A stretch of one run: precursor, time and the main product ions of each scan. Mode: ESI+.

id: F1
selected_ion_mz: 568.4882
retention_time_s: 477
peakList:
  553.4581: 1176
  552.4550: 3204
  551.4501: 9999
  463.4018: 437
  357.3354: 902
  328.2061: 472
  327.2011: 1927
  313.3100: 1852
  309.1888: 506
  265.1645: 506
  221.1400: 711
  177.1120: 1374
  133.0853: 1230

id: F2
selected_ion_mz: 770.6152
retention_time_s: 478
peakList:
  768.5685: 4470
  759.0774: 4256
  754.5902: 9999
  753.5695: 8295
  733.5292: 4894
  668.0477: 4680
  538.2673: 4894
  499.2096: 4470
  353.1904: 4894
  325.2354: 6595
  309.1960: 4256
  298.7249: 5319
  295.3010: 8085
  283.2598: 4256
  265.1953: 4256
  255.2376: 4470
  233.1689: 4256
  217.1278: 4470
  133.0855: 5319
  125.1360: 4042
  115.1168: 4680
  115.0869: 4680

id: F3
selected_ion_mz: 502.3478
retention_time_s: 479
peakList:
  499.3755: 481
  467.3516: 526
  456.7490: 549
  424.3922: 618
  422.3800: 824
  407.3687: 1213
  406.3545: 2059
  405.3541: 9999
  405.1924: 503
  405.0923: 458
  377.2376: 526
  345.2212: 481
  311.2903: 663
  307.2587: 481
  299.2958: 526
  277.9392: 458
  255.2629: 481
  233.1172: 435
  216.1299: 481
  173.1476: 481
  133.0847: 1007
  117.0919: 481

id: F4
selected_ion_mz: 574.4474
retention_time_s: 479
peakList:
  571.4816: 5998
  570.7119: 5998
  568.0363: 5715
  547.5086: 6853
  537.5016: 6570
  528.9716: 8568
  510.5203: 5427
  450.4195: 7713
  431.3257: 9999
  429.2595: 7141
  422.8413: 5427
  347.2262: 5427
  344.1028: 6287
  309.2274: 5427
  299.1924: 6287
  276.1588: 5998
  222.1336: 5715
  182.0815: 7141
  175.1308: 5715
  157.1007: 5998
  117.0865: 5144
  112.0908: 5998

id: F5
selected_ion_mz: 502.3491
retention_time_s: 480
peakList:
  498.8319: 427
  474.0979: 410
  427.3388: 478
  422.3824: 1640
  407.3646: 803
  406.3589: 1931
  405.3566: 9999
  177.1142: 581
  142.1348: 410
  127.1097: 410
  117.0862: 427

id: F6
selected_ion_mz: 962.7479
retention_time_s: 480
peakList:
  960.1650: 682
  960.1254: 735
  946.7161: 787
  945.7284: 1181
  945.6833: 945
  937.5460: 656
  922.0046: 1155
  623.3141: 682
  530.2747: 603
  529.2750: 866
  312.2967: 4121
  311.2932: 9999
  289.2388: 761
  265.2502: 577
  249.2027: 1076
  232.1975: 840
  231.1927: 918
  177.1099: 603
  174.1628: 577
  173.1506: 2493
  117.0909: 1207
  97.0654: 656

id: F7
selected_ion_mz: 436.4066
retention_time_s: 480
peakList:
  421.3725: 553
  420.3740: 2876
  419.3723: 9999
  225.2583: 419
  196.1236: 712
  195.1224: 3303
  177.1118: 411
  133.0855: 989

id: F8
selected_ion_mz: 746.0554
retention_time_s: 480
peakList:
  744.0615: 4926
  743.5610: 9701
  743.0583: 9999
  386.2996: 749
  357.2814: 875
  347.2783: 785
  330.2365: 1200
  301.7176: 713
  299.2405: 1083
  298.7389: 2239
  291.2150: 830
  289.2370: 1561
  270.2227: 803
  269.7177: 1317
  233.1757: 1489
  231.1962: 3474
  175.1305: 1092
  174.1563: 1327
  173.1531: 6894
  159.1355: 758
  117.0916: 1155
  115.1120: 1588

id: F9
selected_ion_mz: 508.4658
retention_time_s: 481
peakList:
  508.4587: 3425
  463.3979: 2671
  449.7777: 655
  429.3376: 756
  428.3376: 2241
  427.3377: 9999
  321.1573: 630
  314.3141: 705
  313.3103: 630
  294.8341: 655
  289.1403: 781
  283.1787: 831
  255.2407: 655
  239.1510: 579
  225.9995: 630
  203.1659: 554
  193.1129: 604
  187.1464: 554
  182.1030: 554
  142.1609: 579
  135.1107: 554
  129.0583: 630

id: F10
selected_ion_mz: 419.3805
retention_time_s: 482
peakList:
  399.3149: 402
  375.3501: 483
  269.2831: 467
  226.2625: 515
  225.2559: 580
  196.1276: 1529
  195.1218: 9999
  177.1098: 2221
  155.1832: 451
  151.0966: 1224
  133.0852: 4765
  128.1519: 419
  125.1382: 419
  119.0816: 402
  113.1294: 515

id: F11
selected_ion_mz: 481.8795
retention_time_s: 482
peakList:
  481.8731: 5927
  464.4023: 3076
  463.3975: 9999
  405.3551: 2563
  347.2773: 2661
  328.2587: 2147
  298.7417: 2243
  290.2278: 1603
  289.2343: 2500
  272.1950: 3525
  269.7183: 3750
  241.2002: 1699
  233.1760: 3398
  232.1932: 1955
  231.1944: 5351
  214.1555: 1987
  177.0877: 1634
  175.1320: 1699
  173.1529: 7690
  133.0861: 1794
  117.0903: 3237
  115.1110: 6474

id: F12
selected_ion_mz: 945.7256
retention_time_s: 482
peakList:
  944.0140: 677
  428.3209: 590
  405.3220: 699
  365.2811: 721
  349.2556: 1005
  347.2759: 721
  292.2164: 808
  291.2146: 1506
  290.2405: 1005
  289.2386: 4104
  249.2074: 721
  233.1758: 829
  232.2000: 1791
  231.1948: 7509
  175.1313: 2118
  174.1554: 1332
  173.1528: 9999
  159.1435: 1266
  117.0907: 1420
  116.1129: 721
  115.1111: 2707
  115.0762: 1266

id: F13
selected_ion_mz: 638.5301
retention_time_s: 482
peakList:
  622.5024: 3887
  621.4970: 9999
  609.8862: 1825
  518.1539: 1746
  515.2299: 1825
  512.3412: 1667
  489.4143: 1667
  409.2204: 1746
  354.3159: 1667
  331.2109: 1587
  325.1673: 1587
  311.2409: 1587
  299.2371: 1905
  243.1677: 1667
  233.1810: 1746
  228.2046: 1667
  221.1381: 1587
  175.0969: 1825
  133.0838: 5954
  131.0740: 1587
  111.0387: 1667
  107.9639: 2143

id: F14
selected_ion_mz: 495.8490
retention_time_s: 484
peakList:
  495.8420: 9999
  493.8637: 2534
  493.3642: 8103
  492.8617: 7778
  485.8524: 695
  485.3500: 2493
  484.8500: 5380
  484.3482: 5844
  330.2389: 713
  302.2177: 724
  301.7180: 841
  301.2186: 1062
  272.6971: 666
  272.1960: 1261
  243.1759: 2605
  231.1951: 1051
  214.1546: 3205
  185.1340: 1168
  173.1527: 3522
  117.0908: 561
  116.1152: 525
  115.1114: 1938

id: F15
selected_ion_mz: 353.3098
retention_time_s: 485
peakList:
  351.3102: 2798
  349.3152: 4000
  333.2947: 4199
  332.2993: 6796
  331.2969: 9999
  313.2885: 4000
  295.2812: 3398
  236.9761: 4199
  231.0184: 4000
  129.9883: 4398

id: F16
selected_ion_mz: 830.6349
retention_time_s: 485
peakList:
  814.5966: 719
  813.5981: 1307
  780.5515: 751
  751.5751: 719
  455.3437: 850
  406.3258: 686
  357.7785: 817
  356.7868: 850
  337.1130: 751
  330.1986: 719
  312.2979: 2844
  311.2923: 9999
  298.7386: 719
  249.2100: 686
  243.1677: 719
  231.1982: 1242
  185.1338: 654
  173.1564: 1471
  118.0966: 654
  116.1151: 850
  115.1076: 686
  115.0748: 654

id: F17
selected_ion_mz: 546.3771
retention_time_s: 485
peakList:
  544.3894: 912
  543.3788: 709
  533.4377: 2805
  528.9946: 642
  528.5466: 777
  527.4182: 642
  503.3002: 676
  475.4084: 743
  471.3615: 912
  466.4090: 2668
  452.3704: 642
  451.3392: 642
  450.3830: 2398
  449.3821: 9999
  283.1707: 743
  240.1451: 676
  239.1464: 642
  204.1533: 642
  175.1337: 642
  133.0847: 1317
  123.1181: 676
  95.0836: 642

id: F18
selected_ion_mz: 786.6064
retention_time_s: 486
peakList:
  783.5502: 481
  770.5670: 1538
  769.5661: 1322
  756.5357: 577
  753.5659: 577
  753.5161: 673
  743.5571: 529
  619.4585: 481
  317.1260: 481
  313.2974: 1178
  312.2956: 2355
  311.2936: 9999
  291.2198: 505
  283.1808: 505
  283.1005: 505
  255.1740: 505
  224.1383: 481
  177.1099: 697
  175.1258: 481
  133.0847: 649
  115.0762: 529
  111.0408: 529

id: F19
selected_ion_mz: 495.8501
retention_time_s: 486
peakList:
  493.8636: 3490
  493.3630: 9999
  492.8605: 9731
  485.8557: 773
  485.3510: 2718
  484.8491: 6963
  484.3484: 8012
  387.2733: 642
  330.2401: 996
  311.2217: 603
  301.2168: 1834
  289.2380: 688
  272.6978: 910
  272.1966: 2731
  243.1740: 4140
  232.1969: 858
  231.1939: 1146
  214.1546: 4003
  185.1338: 1283
  174.1556: 590
  173.1532: 5553
  115.1111: 3394

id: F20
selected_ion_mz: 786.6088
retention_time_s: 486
peakList:
  770.5604: 793
  769.5717: 1708
  757.0232: 854
  756.5485: 610
  753.5493: 884
  733.6367: 640
  619.5178: 610
  503.2867: 732
  493.3498: 671
  485.2952: 579
  425.3183: 579
  423.3525: 579
  367.2683: 579
  313.2921: 671
  312.2949: 4238
  311.2927: 9999
  311.0866: 793
  309.1784: 579
  249.1315: 640
  228.2015: 610
  221.1332: 732
  173.1544: 671

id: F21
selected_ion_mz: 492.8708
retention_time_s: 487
peakList:
  490.8855: 1187
  490.3843: 3786
  485.3486: 1857
  484.8511: 5870
  484.3488: 9999
  482.8709: 1816
  482.3722: 7034
  481.8700: 9350
  330.2352: 1031
  291.2167: 1052
  289.2354: 1774
  272.1974: 2517
  269.7184: 1372
  243.1750: 3920
  233.1740: 1414
  232.1966: 1001
  231.1935: 1671
  214.1536: 2600
  175.1316: 1620
  173.1530: 6622
  117.0901: 1651
  115.1112: 4116

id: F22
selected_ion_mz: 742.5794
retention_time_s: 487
peakList:
  725.5302: 1377
  405.3193: 1169
  347.2789: 2046
  312.2977: 2571
  311.2945: 5844
  299.2416: 1461
  298.7404: 2119
  291.2151: 1437
  289.2375: 3691
  269.7190: 3252
  261.2018: 1157
  243.1751: 3020
  233.1743: 3325
  232.1969: 1267
  231.1951: 5991
  214.1542: 3166
  185.1347: 950
  175.1323: 1960
  174.1557: 901
  173.1533: 9999
  117.0903: 2046
  115.1114: 3398

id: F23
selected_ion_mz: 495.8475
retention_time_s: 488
peakList:
  495.8408: 9999
  493.8634: 2269
  493.3630: 8756
  492.8605: 8925
  485.8497: 756
  485.3521: 3143
  484.8479: 6186
  484.3490: 5649
  301.7195: 673
  301.2200: 1008
  289.2374: 857
  273.1808: 706
  272.6990: 1075
  272.1976: 1597
  243.1763: 2353
  231.1968: 1110
  214.1534: 2993
  185.1324: 857
  175.1310: 958
  173.1520: 2335
  117.0892: 1227
  115.1097: 2285

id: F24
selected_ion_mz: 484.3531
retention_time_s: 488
peakList:
  484.3501: 1821
  482.3700: 4502
  481.8679: 9379
  405.3120: 1821
  371.2441: 1581
  347.2777: 1719
  298.7394: 1683
  289.2390: 2268
  272.7006: 2199
  272.1965: 4123
  251.1861: 1719
  243.1748: 1993
  233.1722: 3195
  232.1926: 1719
  231.1944: 5532
  214.1547: 2544
  185.1349: 3093
  176.1375: 1581
  175.1306: 2440
  173.1532: 9999
  117.0902: 2268
  115.1112: 5019

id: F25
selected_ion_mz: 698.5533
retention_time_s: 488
peakList:
  696.9993: 1402
  695.5237: 959
  683.5215: 1033
  682.5157: 2842
  681.5110: 4133
  652.1619: 886
  617.3295: 1181
  487.8411: 886
  351.2613: 849
  331.2725: 886
  316.9066: 1255
  312.2953: 3764
  311.2923: 9999
  273.1828: 849
  269.2839: 1181
  260.1846: 849
  233.1659: 922
  206.1438: 996
  185.0581: 1033
  177.1040: 886
  115.0741: 886
  109.0989: 922

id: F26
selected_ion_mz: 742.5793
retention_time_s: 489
peakList:
  742.5709: 1266
  394.8041: 804
  385.8055: 1195
  328.2623: 1243
  327.7608: 1302
  311.2926: 1325
  301.2158: 1432
  299.2408: 971
  298.7379: 2202
  291.2171: 876
  289.2373: 1976
  269.7189: 2580
  250.2073: 852
  249.2049: 1041
  241.1970: 1420
  233.1738: 2592
  231.1952: 3313
  175.1318: 994
  174.1578: 1834
  173.1525: 9999
  117.0907: 1207
  115.1111: 3077

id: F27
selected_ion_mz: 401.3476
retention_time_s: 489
peakList:
  401.3419: 9999
  399.3622: 1318
  383.3257: 933
  382.3541: 1029
  381.3467: 868
  366.3432: 771
  240.1759: 707
  233.2266: 836
  195.1198: 643
  193.1889: 675
  187.1383: 643
  181.0341: 675
  171.1183: 643
  169.0997: 707
  163.1307: 643
  156.0857: 643
  142.0756: 643
  129.0809: 643
  115.0528: 868
  113.1309: 771
  111.0785: 740
  93.0674: 675

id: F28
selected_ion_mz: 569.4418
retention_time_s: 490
peakList:
  567.4615: 2145
  567.4101: 2198
  566.7558: 1465
  562.4089: 1465
  561.9294: 1989
  561.4188: 4186
  561.0780: 1675
  560.9213: 9999
  560.4377: 1361
  539.5020: 1675
  349.2594: 1832
  311.2952: 1309
  290.7291: 1361
  273.2097: 1309
  272.1854: 1309
  247.1929: 1465
  234.1788: 1989
  233.1746: 5600
  215.1620: 1989
  175.1416: 1361
  157.1235: 2878
  99.0806: 1361

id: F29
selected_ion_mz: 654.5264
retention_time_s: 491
peakList:
  652.9337: 853
  652.4594: 1356
  638.4899: 1124
  637.4860: 2790
  631.9459: 814
  515.3857: 853
  487.3888: 853
  361.7228: 969
  337.0970: 2054
  319.6732: 853
  319.0798: 892
  312.2953: 1047
  311.2923: 9999
  298.2268: 814
  242.1952: 969
  229.1396: 814
  221.1373: 930
  210.1191: 853
  177.1099: 814
  162.0912: 853
  160.1178: 853
  105.0300: 1047

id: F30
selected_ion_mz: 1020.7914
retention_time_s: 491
peakList:
  1016.7785: 7034
  757.5526: 7034
  715.3993: 8145
  683.1003: 8520
  661.3608: 5184
  617.3135: 4815
  392.3769: 8145
  231.1953: 6298
  203.1347: 7409
  184.8877: 8520
  174.1563: 7409
  173.1539: 9999
  117.0854: 7034

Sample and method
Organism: Homo sapiens
MS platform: maXis
Material: skin swab
Project: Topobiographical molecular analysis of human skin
